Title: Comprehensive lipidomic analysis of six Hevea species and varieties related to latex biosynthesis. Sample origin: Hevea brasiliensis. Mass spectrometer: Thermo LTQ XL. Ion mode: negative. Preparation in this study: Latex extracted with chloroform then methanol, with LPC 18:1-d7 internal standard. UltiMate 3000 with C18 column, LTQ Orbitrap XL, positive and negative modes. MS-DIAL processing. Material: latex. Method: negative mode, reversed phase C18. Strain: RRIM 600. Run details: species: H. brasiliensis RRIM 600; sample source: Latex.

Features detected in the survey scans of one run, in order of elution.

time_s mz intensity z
821 1106.1 2.8e3 -
822 502.1 5.7e3 -
823 593.2 8.8e3 -
823 477.2 3.2e3 -
824 543.1 5.2e3 -
824 638.2 2.3e3 -
828 1244.9 3.4e3 -
830 653.5 3.6e3 -
830 1262.7 2.6e3 -
839 249.1 1.5e4 -
839 642.1 2.8e3 -
841 443.2 4.9e3 -
841 594.2 4.3e3 -
843 250.2 2.7e3 -
845 543.1 5.4e3 -
846 485.3 3.4e3 -
846 1262.6 2.0e3 -
848 425.1 4.6e3 -
850 715.2 3.1e3 -
864 642.1 3.0e3 -
864 988.6 2.5e3 -
865 662.4 7.4e3 1
866 477.2 3.2e3 -
866 880.4 1.7e3 -
869 662.5 9.6e3 1
869 697.5 3.6e3 -
872 485.3 4.7e3 -
877 215.0 1.7e3 -
882 729.2 2.0e3 -
885 1262.7 2.5e3 -
885 686.3 2.5e3 -
892 961.6 1.9e4 1
892 915.6 1.3e4 -
892 501.1 1.2e4 -
892 978.6 9.8e3 1
892 951.6 8.6e3 1
896 621.4 2.1e4 1
896 611.4 1.1e4 -
896 250.2 3.0e3 -
904 735.2 2.1e3 -
